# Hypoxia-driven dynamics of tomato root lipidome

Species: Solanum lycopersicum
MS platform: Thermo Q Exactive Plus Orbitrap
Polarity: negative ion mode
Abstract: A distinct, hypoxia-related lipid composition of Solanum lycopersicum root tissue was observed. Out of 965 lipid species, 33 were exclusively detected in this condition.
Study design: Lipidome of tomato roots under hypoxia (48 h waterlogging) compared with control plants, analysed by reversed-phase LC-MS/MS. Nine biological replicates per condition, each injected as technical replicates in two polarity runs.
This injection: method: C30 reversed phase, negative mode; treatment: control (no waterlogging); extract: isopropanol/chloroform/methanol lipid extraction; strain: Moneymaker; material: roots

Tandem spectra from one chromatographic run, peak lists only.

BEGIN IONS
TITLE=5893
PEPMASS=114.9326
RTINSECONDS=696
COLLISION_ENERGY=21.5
68.9941 18
97.9299 6
99.9243 65
114.9327 100
END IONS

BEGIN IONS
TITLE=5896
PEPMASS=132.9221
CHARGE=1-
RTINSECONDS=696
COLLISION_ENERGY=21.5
100.9322 5
115.9193 100
116.9197 4
132.9221 21
END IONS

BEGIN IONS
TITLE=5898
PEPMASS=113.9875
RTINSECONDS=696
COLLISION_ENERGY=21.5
68.9942 100
69.9976 100
97.9297 19
113.9874 21
END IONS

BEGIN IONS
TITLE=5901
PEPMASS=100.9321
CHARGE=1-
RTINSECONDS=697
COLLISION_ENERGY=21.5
59.0978 1
65.1604 1
65.1643 1
80.7946 1
97.2637 3
97.2696 2
100.9321 100
END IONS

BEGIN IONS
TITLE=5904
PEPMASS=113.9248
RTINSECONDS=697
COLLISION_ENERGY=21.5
68.9942 71
69.9976 77
97.9297 17
113.9249 100
END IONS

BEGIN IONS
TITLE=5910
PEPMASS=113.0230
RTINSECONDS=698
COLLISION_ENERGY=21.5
68.9942 100
END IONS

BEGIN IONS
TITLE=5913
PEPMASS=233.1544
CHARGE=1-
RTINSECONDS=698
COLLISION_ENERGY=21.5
50.5108 2
67.3860 2
71.1231 3
71.1270 7
79.9556 2
82.4650 2
89.4243 2
215.3430 2
233.1543 100
END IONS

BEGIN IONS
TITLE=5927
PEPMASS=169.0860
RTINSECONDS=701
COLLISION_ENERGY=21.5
71.0488 11
115.0976 7
125.0958 100
141.0889 8
169.0857 39
END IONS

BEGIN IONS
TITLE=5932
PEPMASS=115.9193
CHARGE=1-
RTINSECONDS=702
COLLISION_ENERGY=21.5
99.9243 11
115.9193 100
END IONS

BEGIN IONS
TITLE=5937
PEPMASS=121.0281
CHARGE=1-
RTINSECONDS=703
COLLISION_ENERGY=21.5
67.0368 6
78.0433 6
79.9034 8
121.0281 100
END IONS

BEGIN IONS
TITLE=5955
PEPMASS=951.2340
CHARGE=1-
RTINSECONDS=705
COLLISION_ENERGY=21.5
67.9805 7
91.0206 74
148.9164 7
149.9355 8
165.0399 100
193.9272 7
223.0281 44
239.0594 34
269.7828 8
297.0466 18
313.0779 8
632.0917 7
END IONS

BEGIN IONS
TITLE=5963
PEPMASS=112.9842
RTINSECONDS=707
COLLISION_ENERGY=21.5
68.9942 100
112.9842 9
END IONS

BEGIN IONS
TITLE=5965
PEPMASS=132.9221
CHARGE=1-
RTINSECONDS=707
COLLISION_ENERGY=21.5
100.9322 5
115.9193 100
116.9191 4
132.9222 19
END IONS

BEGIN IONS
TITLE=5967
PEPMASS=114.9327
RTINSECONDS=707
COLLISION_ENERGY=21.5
63.9888 4
68.9941 18
97.9299 8
99.9243 70
114.9327 100
END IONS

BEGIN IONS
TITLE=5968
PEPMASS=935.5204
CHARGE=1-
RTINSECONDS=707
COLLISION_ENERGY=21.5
100.9322 23
115.9193 59
158.9744 100
END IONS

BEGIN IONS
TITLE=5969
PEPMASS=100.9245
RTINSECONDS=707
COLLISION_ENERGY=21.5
74.8761 4
100.9246 100
END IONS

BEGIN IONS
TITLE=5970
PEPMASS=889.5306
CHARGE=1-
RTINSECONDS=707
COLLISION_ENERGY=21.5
68.9942 17
71.0659 10
112.9841 100
115.9195 3
158.9749 4
END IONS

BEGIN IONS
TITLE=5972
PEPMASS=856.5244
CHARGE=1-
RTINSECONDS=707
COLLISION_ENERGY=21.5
100.9320 14
115.9193 46
158.9743 100
END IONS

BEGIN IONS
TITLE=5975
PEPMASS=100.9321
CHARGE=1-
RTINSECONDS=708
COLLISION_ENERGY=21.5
99.9243 33
100.9032 2
100.9246 28
100.9321 100
101.0230 1
END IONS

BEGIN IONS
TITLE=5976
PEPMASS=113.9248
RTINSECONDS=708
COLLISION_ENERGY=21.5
68.9942 55
69.9975 47
84.1145 3
97.9298 12
113.9249 100
END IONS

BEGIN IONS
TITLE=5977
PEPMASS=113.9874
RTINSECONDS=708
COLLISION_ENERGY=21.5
55.9119 5
58.9725 5
68.9942 100
69.9976 90
89.8669 5
97.9299 10
113.9873 20
END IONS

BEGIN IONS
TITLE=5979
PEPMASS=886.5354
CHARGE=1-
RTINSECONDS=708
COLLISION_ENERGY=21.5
100.9321 17
115.9193 38
158.9744 100
END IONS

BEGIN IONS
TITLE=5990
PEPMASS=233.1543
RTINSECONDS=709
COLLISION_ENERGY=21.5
70.3596 14
70.3638 4
90.2406 2
146.0120 2
185.4539 2
188.9420 4
212.6776 2
216.7010 2
233.1543 100
END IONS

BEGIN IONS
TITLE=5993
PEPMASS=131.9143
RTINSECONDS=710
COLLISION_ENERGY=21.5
69.9353 20
69.9396 5
99.9245 9
100.9323 5
115.9193 100
END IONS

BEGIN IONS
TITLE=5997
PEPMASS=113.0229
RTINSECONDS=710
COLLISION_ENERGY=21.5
68.9942 100
END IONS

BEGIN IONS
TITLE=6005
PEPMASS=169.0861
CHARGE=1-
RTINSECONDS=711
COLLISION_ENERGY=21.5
55.9965 8
125.0957 100
145.8905 9
160.8496 9
169.0860 34
END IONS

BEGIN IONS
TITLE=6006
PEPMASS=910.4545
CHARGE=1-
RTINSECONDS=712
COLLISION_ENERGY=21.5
111.0197 4
219.1187 10
415.6524 4
848.4510 8
892.4449 7
910.4529 100
END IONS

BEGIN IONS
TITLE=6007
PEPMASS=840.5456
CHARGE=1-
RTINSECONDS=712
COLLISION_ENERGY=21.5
68.9943 11
112.9842 100
END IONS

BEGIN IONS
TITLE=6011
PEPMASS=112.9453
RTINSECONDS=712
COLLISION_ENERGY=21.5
68.9942 100
END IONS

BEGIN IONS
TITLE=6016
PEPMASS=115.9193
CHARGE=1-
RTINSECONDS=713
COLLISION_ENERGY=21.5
99.9243 10
115.9193 100
END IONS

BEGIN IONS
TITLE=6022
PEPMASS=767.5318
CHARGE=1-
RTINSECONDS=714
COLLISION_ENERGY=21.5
59.9859 2
255.2329 12
277.2173 21
278.2202 16
279.2326 39
279.2614 3
280.2362 17
281.2484 23
282.2521 19
502.2959 3
511.2912 7
604.7669 2
621.2000 2
767.5349 100
END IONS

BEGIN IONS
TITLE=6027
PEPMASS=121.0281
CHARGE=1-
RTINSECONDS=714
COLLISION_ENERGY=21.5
51.9369 4
59.9243 4
76.0367 4
94.0283 4
95.9578 4
121.0281 100
END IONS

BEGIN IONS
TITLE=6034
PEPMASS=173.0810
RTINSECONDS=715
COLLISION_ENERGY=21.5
71.0340 9
99.9244 23
111.0802 60
115.9197 16
116.9274 26
130.0640 12
137.0270 10
173.0808 100
END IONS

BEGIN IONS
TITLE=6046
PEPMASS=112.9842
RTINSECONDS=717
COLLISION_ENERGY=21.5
68.9942 100
112.9842 10
END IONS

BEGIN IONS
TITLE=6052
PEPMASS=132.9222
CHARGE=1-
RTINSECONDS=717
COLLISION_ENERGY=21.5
100.9322 6
115.9193 100
116.9195 4
132.9221 18
END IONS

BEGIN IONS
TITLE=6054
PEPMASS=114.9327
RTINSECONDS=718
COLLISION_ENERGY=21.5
68.9944 19
68.9973 3
69.9373 3
97.9298 8
99.9243 77
114.9326 100
END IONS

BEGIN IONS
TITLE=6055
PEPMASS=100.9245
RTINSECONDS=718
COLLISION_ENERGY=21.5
99.9243 33
100.9024 2
100.9245 31
100.9321 100
100.9650 1
END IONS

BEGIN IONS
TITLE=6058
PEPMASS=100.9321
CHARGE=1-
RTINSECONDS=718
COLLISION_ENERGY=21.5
99.9243 32
100.9024 1
100.9245 31
100.9321 100
END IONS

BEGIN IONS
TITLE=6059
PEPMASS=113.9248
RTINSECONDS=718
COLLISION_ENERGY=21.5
51.0508 3
59.0486 3
68.9942 63
69.9975 46
97.9298 9
113.9247 100
END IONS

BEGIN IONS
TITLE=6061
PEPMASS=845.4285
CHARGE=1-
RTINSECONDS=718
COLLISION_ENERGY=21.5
77.9132 3
93.9389 6
116.9270 5
117.0343 3
128.0586 3
255.2318 3
266.0752 3
308.8503 3
347.3312 3
754.3840 11
797.3926 4
809.4012 4
827.4151 14
845.4247 100
END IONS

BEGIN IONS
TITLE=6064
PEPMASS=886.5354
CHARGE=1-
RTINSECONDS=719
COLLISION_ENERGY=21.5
100.9321 15
115.9193 42
158.9744 100
END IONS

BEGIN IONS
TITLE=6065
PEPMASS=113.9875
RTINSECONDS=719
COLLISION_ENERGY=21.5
59.0487 7
68.9942 100
69.9976 95
76.1036 6
80.0013 6
97.9299 27
108.9883 5
113.9873 22
END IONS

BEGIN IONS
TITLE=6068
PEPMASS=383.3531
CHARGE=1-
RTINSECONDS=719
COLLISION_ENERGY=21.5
71.1460 1
383.3531 100
END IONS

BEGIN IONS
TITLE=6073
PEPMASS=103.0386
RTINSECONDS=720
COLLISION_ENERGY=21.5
57.0331 100
59.0487 27
100.9245 21
103.0386 34
END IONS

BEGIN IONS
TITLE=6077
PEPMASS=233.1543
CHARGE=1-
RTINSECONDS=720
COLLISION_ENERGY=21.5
52.0404 2
53.0427 2
69.9343 16
69.9385 5
134.9564 2
164.8947 2
188.9407 2
233.1542 100
END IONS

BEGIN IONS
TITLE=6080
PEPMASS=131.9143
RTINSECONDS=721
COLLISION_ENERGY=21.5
70.2239 14
99.9241 9
100.9322 6
115.9193 100
END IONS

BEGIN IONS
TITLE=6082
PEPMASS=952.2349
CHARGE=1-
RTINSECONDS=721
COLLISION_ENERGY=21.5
67.0678 4
74.9890 7
91.0206 94
137.9685 5
165.0398 100
166.0402 15
223.0276 41
224.0278 16
239.0591 32
240.0600 7
297.0473 10
313.0780 6
790.9995 6
END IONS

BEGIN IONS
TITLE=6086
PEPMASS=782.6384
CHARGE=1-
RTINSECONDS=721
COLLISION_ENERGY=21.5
219.0191 3
722.6167 100
END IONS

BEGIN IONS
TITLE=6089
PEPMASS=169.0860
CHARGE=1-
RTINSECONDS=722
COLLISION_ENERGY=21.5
57.3752 7
70.8114 38
72.6292 7
78.1512 8
125.0959 100
145.7615 8
169.0862 46
END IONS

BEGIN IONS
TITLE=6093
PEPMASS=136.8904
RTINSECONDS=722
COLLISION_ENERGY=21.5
93.0330 10
136.8904 100
END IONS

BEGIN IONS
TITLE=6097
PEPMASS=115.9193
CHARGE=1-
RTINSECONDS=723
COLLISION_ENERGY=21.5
99.9243 10
115.9193 100
END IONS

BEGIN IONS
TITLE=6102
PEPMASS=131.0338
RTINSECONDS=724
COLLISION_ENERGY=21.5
85.0645 17
87.0435 43
99.9241 36
113.9248 100
131.0333 29
END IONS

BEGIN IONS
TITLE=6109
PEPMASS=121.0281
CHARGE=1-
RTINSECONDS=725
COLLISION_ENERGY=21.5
68.9211 54
68.9253 58
105.0128 4
118.0245 5
119.0911 5
121.0281 100
END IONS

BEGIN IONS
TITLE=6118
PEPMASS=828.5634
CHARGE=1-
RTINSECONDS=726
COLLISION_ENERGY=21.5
92.0654 5
112.9841 4
219.2040 2
219.2215 3
241.0121 4
241.2175 2
279.2329 2
280.2364 3
281.2408 2
288.2942 3
377.2094 3
539.2613 5
768.5429 5
828.5624 100
END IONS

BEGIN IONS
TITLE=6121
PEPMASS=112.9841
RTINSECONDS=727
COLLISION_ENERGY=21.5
68.9942 100
112.9842 10
END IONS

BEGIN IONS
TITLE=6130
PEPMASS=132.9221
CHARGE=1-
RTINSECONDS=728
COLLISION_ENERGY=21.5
100.9321 7
115.9193 100
116.9196 4
132.9221 23
END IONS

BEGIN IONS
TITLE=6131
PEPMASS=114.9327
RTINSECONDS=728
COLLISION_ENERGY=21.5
68.9944 20
97.9299 12
99.9243 60
114.9327 100
END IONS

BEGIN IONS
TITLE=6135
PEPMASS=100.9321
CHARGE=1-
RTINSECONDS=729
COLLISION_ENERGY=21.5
70.8371 6
100.9321 100
END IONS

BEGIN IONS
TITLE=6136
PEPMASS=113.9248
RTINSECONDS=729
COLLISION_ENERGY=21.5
52.9128 3
68.9942 47
69.9976 42
97.9299 11
113.9249 100
END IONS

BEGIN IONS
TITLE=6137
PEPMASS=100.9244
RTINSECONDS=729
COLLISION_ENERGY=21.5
88.9180 3
100.9246 100
END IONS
